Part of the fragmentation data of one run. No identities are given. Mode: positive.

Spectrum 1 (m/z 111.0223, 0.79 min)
	[89.5060, 100]

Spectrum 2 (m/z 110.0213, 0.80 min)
	[89.5045, 21]
	[90.9660, 8]
	[98.5115, 100]
	[98.8236, 4]
	[99.0122, 26]

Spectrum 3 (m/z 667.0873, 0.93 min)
	[186.9679, 5]
	[288.9447, 5]
	[289.9810, 6]
	[292.0173, 5]
	[393.9841, 5]
	[455.9863, 8]
	[475.9927, 7]
	[498.0857, 7]
	[540.0217, 11]
	[546.5751, 8]
	[558.0276, 13]
	[621.9706, 6]
	[622.0359, 100]
	[623.0453, 25]

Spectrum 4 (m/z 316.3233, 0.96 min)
	[103.0751, 32]
	[106.0367, 26]
	[145.1253, 22]
	[164.9223, 20]
	[257.2485, 100]
	[257.3197, 6]
	[264.0645, 22]
	[273.9539, 29]
	[275.2606, 27]
	[296.9059, 23]

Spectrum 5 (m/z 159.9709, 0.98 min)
	[96.8712, 5]
	[97.9710, 27]
	[113.9626, 15]
	[114.0899, 16]
	[141.9587, 34]
	[145.9070, 5]
	[159.9719, 100]

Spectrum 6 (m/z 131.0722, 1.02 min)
	[86.0977, 24]
	[111.9841, 16]
	[113.0581, 22]
	[113.9650, 17]
	[131.0688, 100]

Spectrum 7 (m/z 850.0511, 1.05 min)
	[228.1192, 16]
	[262.8860, 16]
	[270.9842, 14]
	[364.2653, 4]
	[382.6756, 21]
	[415.8558, 9]
	[431.9409, 10]
	[452.9821, 12]
	[616.8242, 9]
	[622.0302, 9]
	[622.7249, 8]
	[808.0010, 100]
	[809.0152, 19]
	[850.0477, 55]

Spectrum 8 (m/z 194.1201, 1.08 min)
	[140.0858, 8]
	[164.9844, 22]
	[194.1163, 100]

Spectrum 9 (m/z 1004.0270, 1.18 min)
	[367.9156, 18]
	[376.8605, 21]
	[601.5794, 26]
	[623.0765, 22]
	[725.7918, 15]
	[786.8934, 19]
	[820.5217, 14]
	[894.0555, 18]
	[922.0206, 28]
	[932.9817, 19]
	[944.0089, 100]
	[944.2214, 14]
	[944.9899, 51]
	[985.0110, 13]

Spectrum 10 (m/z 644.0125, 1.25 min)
	[228.1241, 30]
	[269.9287, 29]
	[347.8855, 17]
	[417.7219, 12]
	[475.5553, 10]
	[479.7076, 14]
	[526.9700, 7]
	[579.6942, 5]
	[587.9274, 24]
	[642.4802, 13]
	[644.0046, 100]

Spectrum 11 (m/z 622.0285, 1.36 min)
	[228.9193, 5]
	[246.9201, 3]
	[267.9403, 5]
	[289.9402, 5]
	[290.9270, 5]
	[297.0291, 4]
	[351.9618, 6]
	[353.9565, 4]
	[393.9636, 4]
	[413.9814, 4]
	[477.9973, 5]
	[519.9904, 3]
	[540.0078, 11]
	[622.0291, 100]

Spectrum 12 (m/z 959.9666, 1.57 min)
	[228.1188, 83]
	[248.8965, 37]
	[330.2876, 17]
	[527.1288, 46]
	[544.1795, 69]
	[581.7972, 32]
	[600.1879, 17]
	[704.5044, 61]
	[814.6930, 37]
	[817.6622, 100]
	[845.4450, 56]
	[925.0394, 61]
	[944.9747, 51]
	[957.9711, 39]

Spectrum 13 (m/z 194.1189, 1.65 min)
	[104.1695, 6]
	[106.8516, 6]
	[128.5072, 6]
	[154.1172, 7]
	[194.1214, 100]

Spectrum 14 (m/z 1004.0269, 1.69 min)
	[228.1319, 10]
	[498.6610, 7]
	[645.5052, 10]
	[736.6348, 5]
	[748.0422, 5]
	[943.9118, 10]
	[943.9839, 100]
	[944.1016, 10]
	[944.7100, 4]
	[944.9931, 30]

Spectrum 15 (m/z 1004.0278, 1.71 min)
	[104.9906, 5]
	[256.1180, 24]
	[351.1067, 6]
	[508.8224, 33]
	[620.6395, 5]
	[644.5937, 14]
	[714.0903, 20]
	[825.6539, 19]
	[879.8866, 10]
	[895.6482, 10]
	[943.9970, 100]
	[944.0919, 11]
	[944.9988, 49]

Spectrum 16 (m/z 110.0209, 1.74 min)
	[98.5121, 100]
	[110.0243, 74]

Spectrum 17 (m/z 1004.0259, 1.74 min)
	[228.1275, 14]
	[787.6348, 13]
	[812.0069, 13]
	[823.6467, 8]
	[851.6118, 11]
	[893.6412, 8]
	[932.7121, 5]
	[943.8432, 8]
	[944.0028, 100]
	[945.0086, 19]
	[945.9661, 7]

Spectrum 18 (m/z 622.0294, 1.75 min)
	[207.9569, 5]
	[227.9311, 11]
	[265.9541, 6]
	[270.0004, 4]
	[288.9293, 8]
	[289.9792, 4]
	[329.9546, 5]
	[356.9483, 4]
	[393.9649, 7]
	[477.9866, 6]
	[540.0067, 4]
	[558.0031, 5]
	[559.0179, 4]
	[622.0274, 100]

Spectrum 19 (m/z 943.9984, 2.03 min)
	[228.1273, 35]
	[263.0041, 10]
	[460.0181, 12]
	[516.8313, 17]
	[523.8649, 10]
	[563.7307, 7]
	[693.6878, 9]
	[782.8711, 7]
	[804.0051, 7]
	[807.9826, 9]
	[817.5893, 8]
	[829.6063, 8]
	[927.7988, 10]
	[943.9886, 100]

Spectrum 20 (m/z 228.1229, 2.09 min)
	[180.9468, 6]
	[184.1273, 25]
	[186.9560, 20]
	[211.1264, 26]
	[228.1193, 100]

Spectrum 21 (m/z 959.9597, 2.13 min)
	[228.1182, 18]
	[284.0173, 6]
	[389.1239, 25]
	[395.7361, 6]
	[494.5981, 8]
	[570.8975, 19]
	[575.9330, 18]
	[590.6340, 12]
	[632.3488, 4]
	[780.5251, 25]
	[952.6003, 6]
	[959.9627, 100]

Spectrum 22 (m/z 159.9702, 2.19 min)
	[97.9660, 22]
	[138.9926, 16]
	[140.0594, 47]
	[141.9574, 100]
	[159.9687, 22]

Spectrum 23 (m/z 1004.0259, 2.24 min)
	[228.1155, 12]
	[337.2324, 16]
	[424.8592, 18]
	[433.2312, 11]
	[500.9408, 9]
	[505.9373, 11]
	[528.8270, 6]
	[631.9182, 10]
	[823.7294, 6]
	[930.4510, 8]
	[943.9937, 100]
	[944.9857, 6]
	[951.8304, 10]
	[970.8233, 8]

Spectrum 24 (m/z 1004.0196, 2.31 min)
	[157.0698, 27]
	[228.1231, 31]
	[255.1297, 19]
	[282.1570, 20]
	[341.2130, 19]
	[377.2184, 19]
	[399.8435, 21]
	[457.3128, 18]
	[692.0390, 18]
	[700.1644, 19]
	[821.1956, 17]
	[944.0151, 100]
	[944.9813, 34]
	[985.1394, 19]

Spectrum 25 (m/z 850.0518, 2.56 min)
	[439.9914, 26]
	[506.8994, 23]
	[586.6518, 32]
	[586.9760, 38]
	[635.7563, 23]
	[649.8008, 25]
	[675.9955, 28]
	[695.9751, 24]
	[728.6736, 30]
	[743.6517, 30]
	[807.9183, 25]
	[807.9813, 100]
	[808.9919, 50]
	[850.0457, 64]

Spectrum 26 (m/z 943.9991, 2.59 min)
	[183.1189, 16]
	[187.1426, 18]
	[416.7657, 9]
	[475.3015, 11]
	[494.2114, 13]
	[624.7450, 8]
	[640.7744, 15]
	[677.9111, 12]
	[681.6840, 10]
	[743.7482, 13]
	[775.9962, 10]
	[859.0933, 14]
	[910.4656, 8]
	[943.9953, 100]

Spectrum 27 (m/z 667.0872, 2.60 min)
	[187.9477, 7]
	[206.9691, 9]
	[219.9357, 7]
	[257.2476, 10]
	[269.9478, 7]
	[288.9189, 8]
	[353.9496, 7]
	[409.1295, 11]
	[412.9894, 10]
	[478.9921, 8]
	[499.9629, 8]
	[557.9448, 13]
	[622.0312, 100]
	[623.0256, 17]

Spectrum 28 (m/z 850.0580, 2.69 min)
	[228.1205, 33]
	[257.0084, 19]
	[325.1984, 14]
	[467.7785, 28]
	[507.9061, 18]
	[543.9542, 23]
	[590.9984, 14]
	[599.7668, 12]
	[609.6750, 22]
	[676.0344, 17]
	[807.9169, 19]
	[807.9941, 100]
	[808.0591, 19]
	[850.0491, 37]

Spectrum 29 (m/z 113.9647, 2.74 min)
	[100.9433, 50]
	[113.9622, 100]

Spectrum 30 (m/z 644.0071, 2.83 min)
	[136.0274, 9]
	[402.1947, 5]
	[404.8450, 23]
	[407.6901, 9]
	[482.1599, 25]
	[528.1936, 44]
	[550.6590, 34]
	[564.0562, 28]
	[574.9738, 17]
	[628.4142, 9]
	[644.0099, 100]

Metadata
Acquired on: maXis
Run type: blank
Dataset: skin swabs
Repository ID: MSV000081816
